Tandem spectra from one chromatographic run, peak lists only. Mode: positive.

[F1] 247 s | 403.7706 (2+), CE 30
**SHORT, <5%** 109.101 135.117 166.135
**MEDIUM, 5-20%** 79.054 81.070 93.070 95.086 107.086 121.101 179.143 203.154 247.206 261.222 331.263
**TALL, >20%** 333.261 333.762 349.274 405.300

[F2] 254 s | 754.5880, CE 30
**MEDIUM, 5-20%** 86.097 125.000
**TALL, >20%** 184.074

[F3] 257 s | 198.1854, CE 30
**SHORT, <5%** 83.086
**TALL, >20%** 198.186

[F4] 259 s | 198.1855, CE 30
**TALL, >20%** 198.186

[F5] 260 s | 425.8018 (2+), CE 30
**SHORT, <5%** 81.070 95.086 125.000 175.148 179.143 185.077 668.536
**MEDIUM, 5-20%** 86.097 331.264 387.290 425.802 667.531
**TALL, >20%** 184.074

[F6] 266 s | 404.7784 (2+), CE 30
**SHORT, <5%** 93.070 107.086 121.101 133.101 306.279 350.277
**MEDIUM, 5-20%** 81.070 95.086 109.101 166.135 179.143 203.154 247.206 261.222 331.264
**TALL, >20%** 334.269 334.770 349.274

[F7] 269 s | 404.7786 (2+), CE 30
**SHORT, <5%** 93.070 107.086 109.101 166.135 332.268 333.762 350.277
**MEDIUM, 5-20%** 81.070 95.086 179.144 203.154 212.519 247.206 261.221 331.263 334.770
**TALL, >20%** 334.268 349.275

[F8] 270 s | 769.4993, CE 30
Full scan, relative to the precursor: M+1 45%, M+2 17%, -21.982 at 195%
**SHORT, <5%** 71.086 81.070 95.086 109.101 125.000 176.992
**MEDIUM, 5-20%** 86.096 185.077 575.504 597.486
**TALL, >20%** 184.074 195.003 769.495

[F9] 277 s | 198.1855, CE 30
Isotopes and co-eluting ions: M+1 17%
**SHORT, <5%** 83.086 97.101
**TALL, >20%** 198.185

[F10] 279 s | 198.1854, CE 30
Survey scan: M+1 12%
**SHORT, <5%** 83.086
**TALL, >20%** 198.186

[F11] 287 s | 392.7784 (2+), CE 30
**SHORT, <5%** 83.086 166.135 203.154 282.280
**MEDIUM, 5-20%** 71.086 81.070 85.101 95.086 149.023 150.027 179.143 247.206 261.222 331.263 405.300
**TALL, >20%** 322.269 322.770 349.274

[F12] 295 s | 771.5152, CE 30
**SHORT, <5%** 81.070 83.086 95.086 97.101 109.101 176.992 311.259 312.262 337.274 574.491 599.503
**MEDIUM, 5-20%** 86.096 125.000 185.077 577.519 771.512
**TALL, >20%** 184.073 195.003

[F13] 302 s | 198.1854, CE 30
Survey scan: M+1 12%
**SHORT, <5%** 83.086
**TALL, >20%** 198.185

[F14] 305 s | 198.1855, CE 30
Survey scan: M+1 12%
**SHORT, <5%** 83.085
**TALL, >20%** 198.186

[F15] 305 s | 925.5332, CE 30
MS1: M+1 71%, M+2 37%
**SHORT, <5%** 455.211 524.210 525.212 538.222 614.240 647.222 682.265 847.502
**MEDIUM, 5-20%** 482.190 537.214 553.248 555.226
**TALL, >20%** 481.186 495.203 509.219 569.241 597.235 615.246

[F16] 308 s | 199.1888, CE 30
**SHORT, <5%** 74.096 100.076
**TALL, >20%** 199.189

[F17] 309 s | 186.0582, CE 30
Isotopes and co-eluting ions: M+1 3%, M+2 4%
**SHORT, <5%** 93.057 168.048
**MEDIUM, 5-20%** 106.065
**TALL, >20%** 186.058

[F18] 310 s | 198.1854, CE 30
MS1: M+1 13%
**SHORT, <5%** 83.086 97.101
**TALL, >20%** 198.186

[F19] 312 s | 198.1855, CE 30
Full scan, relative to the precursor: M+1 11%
**SHORT, <5%** 83.086 97.101
**TALL, >20%** 198.186

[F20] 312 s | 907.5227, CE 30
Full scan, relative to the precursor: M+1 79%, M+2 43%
**SHORT, <5%** 441.193 467.171 469.188 496.174 596.191 601.230
**MEDIUM, 5-20%** 495.165 541.209 597.198 628.217 629.225
**TALL, >20%** 569.203

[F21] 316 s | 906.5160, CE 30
**SHORT, <5%** 467.172 496.175 513.175 527.192 567.187 568.192 585.197
**MEDIUM, 5-20%** 481.189 569.204 596.191 906.514
**TALL, >20%** 495.167 628.217

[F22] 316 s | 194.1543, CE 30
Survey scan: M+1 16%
**SHORT, <5%** 98.060 104.071 129.073 135.044
**TALL, >20%** 194.154

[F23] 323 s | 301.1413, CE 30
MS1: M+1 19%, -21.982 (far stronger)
**SHORT, <5%** 102.099 106.065 219.100
**TALL, >20%** 301.143

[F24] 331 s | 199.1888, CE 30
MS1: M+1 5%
**SHORT, <5%** 74.097 100.076
**TALL, >20%** 199.189

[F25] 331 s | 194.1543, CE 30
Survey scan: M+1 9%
**SHORT, <5%** 98.060 104.071 129.073 135.044
**TALL, >20%** 194.154

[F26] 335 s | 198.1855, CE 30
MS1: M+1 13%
**SHORT, <5%** 83.085 97.101
**TALL, >20%** 198.186

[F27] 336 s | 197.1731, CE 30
**SHORT, <5%** 179.107
**TALL, >20%** 197.173

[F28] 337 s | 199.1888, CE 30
**SHORT, <5%** 74.097
**TALL, >20%** 199.189

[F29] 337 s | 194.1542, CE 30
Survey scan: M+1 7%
**SHORT, <5%** 98.060 104.071 129.073 135.044
**TALL, >20%** 194.154

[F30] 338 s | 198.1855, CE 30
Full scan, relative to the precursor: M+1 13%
**SHORT, <5%** 83.086 97.101
**TALL, >20%** 198.185

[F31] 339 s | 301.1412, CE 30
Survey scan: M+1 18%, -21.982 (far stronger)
**SHORT, <5%** 106.065
**TALL, >20%** 301.143

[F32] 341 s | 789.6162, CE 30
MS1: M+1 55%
**SHORT, <5%** 184.073 185.078 186.079
**TALL, >20%** 789.618

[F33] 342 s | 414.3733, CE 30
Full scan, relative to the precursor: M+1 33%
**SHORT, <5%** 414.223 414.272
**TALL, >20%** 414.373

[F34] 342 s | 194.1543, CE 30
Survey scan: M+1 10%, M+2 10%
**SHORT, <5%** 98.060 104.071 129.073 135.044
**TALL, >20%** 194.154

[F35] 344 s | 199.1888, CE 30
**SHORT, <5%** 74.097
**TALL, >20%** 199.189

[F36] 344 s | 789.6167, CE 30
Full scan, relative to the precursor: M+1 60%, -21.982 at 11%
**SHORT, <5%** 124.938 167.980 184.075 440.230
**TALL, >20%** 789.619

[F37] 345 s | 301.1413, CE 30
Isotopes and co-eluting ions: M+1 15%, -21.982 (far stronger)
**SHORT, <5%** 106.065 107.069 116.924 151.076 207.026 219.101 222.059
**TALL, >20%** 301.143

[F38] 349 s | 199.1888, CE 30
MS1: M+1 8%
**SHORT, <5%** 74.097
**TALL, >20%** 199.189

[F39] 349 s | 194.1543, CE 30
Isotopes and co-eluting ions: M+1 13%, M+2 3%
**SHORT, <5%** 98.060 104.071 129.073 135.044
**TALL, >20%** 194.154

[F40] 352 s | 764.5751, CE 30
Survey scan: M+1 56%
**TALL, >20%** 102.128

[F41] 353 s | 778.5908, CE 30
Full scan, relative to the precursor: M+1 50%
**MEDIUM, 5-20%** 74.097
**TALL, >20%** 116.143

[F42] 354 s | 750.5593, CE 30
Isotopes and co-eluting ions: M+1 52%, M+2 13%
**TALL, >20%** 88.112

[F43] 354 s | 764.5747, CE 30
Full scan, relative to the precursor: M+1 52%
**TALL, >20%** 102.128

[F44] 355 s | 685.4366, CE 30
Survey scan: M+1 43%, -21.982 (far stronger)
**SHORT, <5%** 670.410
**TALL, >20%** 685.436

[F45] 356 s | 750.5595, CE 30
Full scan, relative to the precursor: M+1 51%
**TALL, >20%** 88.112

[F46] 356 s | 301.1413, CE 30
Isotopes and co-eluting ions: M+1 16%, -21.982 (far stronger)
**SHORT, <5%** 106.065
**TALL, >20%** 301.143

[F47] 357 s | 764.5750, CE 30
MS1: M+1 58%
**TALL, >20%** 102.128

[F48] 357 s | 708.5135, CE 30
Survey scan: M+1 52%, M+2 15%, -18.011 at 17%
**SHORT, <5%** 327.079
**MEDIUM, 5-20%** 383.141
**TALL, >20%** 439.204 495.266 551.329 607.391 663.455

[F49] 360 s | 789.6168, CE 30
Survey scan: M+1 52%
**SHORT, <5%** 86.097 185.077
**MEDIUM, 5-20%** 184.073
**TALL, >20%** 789.616

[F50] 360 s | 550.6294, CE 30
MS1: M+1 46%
**SHORT, <5%** 298.347
**TALL, >20%** 550.629

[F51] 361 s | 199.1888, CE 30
**SHORT, <5%** 74.096 100.076
**TALL, >20%** 199.189

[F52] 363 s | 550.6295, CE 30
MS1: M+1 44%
**SHORT, <5%** 298.347
**TALL, >20%** 550.629

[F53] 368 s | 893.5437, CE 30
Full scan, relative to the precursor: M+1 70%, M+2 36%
**SHORT, <5%** 455.208 527.230 582.212 587.250 893.544
**MEDIUM, 5-20%** 481.187 482.195 583.219
**TALL, >20%** 555.224 614.238 615.245

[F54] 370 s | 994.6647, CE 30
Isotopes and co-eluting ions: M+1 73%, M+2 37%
**SHORT, <5%** 455.208 482.194 582.207 833.515
**MEDIUM, 5-20%** 481.188 583.220 893.540
**TALL, >20%** 102.128 555.225 614.238 615.246

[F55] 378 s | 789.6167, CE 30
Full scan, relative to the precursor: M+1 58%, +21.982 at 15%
**SHORT, <5%** 74.096 87.731 87.738 184.073 197.394
**TALL, >20%** 789.616

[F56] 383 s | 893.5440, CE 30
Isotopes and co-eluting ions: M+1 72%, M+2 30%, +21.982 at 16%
**SHORT, <5%** 207.998 498.227 527.232 554.212 582.210 587.249
**MEDIUM, 5-20%** 455.209 481.188 482.193 583.219 893.547
**TALL, >20%** 539.243 555.224 614.238 615.245

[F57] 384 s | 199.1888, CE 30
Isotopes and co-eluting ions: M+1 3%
**SHORT, <5%** 74.096
**TALL, >20%** 199.189

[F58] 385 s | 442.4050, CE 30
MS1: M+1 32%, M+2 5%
**SHORT, <5%** 110.595
**TALL, >20%** 442.405

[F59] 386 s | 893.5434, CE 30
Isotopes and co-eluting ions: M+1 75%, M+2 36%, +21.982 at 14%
**SHORT, <5%** 453.156 467.171 468.179 498.227 513.214 527.230 582.212 583.219 587.251
**MEDIUM, 5-20%** 207.998 455.208 482.193 539.247
**TALL, >20%** 481.187 555.224 614.238 615.244

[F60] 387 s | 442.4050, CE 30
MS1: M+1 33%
**SHORT, <5%** 110.595
**TALL, >20%** 442.405

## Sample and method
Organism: Arabidopsis thaliana
Acquired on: Thermo Q Exactive HF hybrid Orbitrap
Run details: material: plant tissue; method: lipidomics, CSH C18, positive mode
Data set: Arabidopsis Nit1 knockout metabolomics
Accession: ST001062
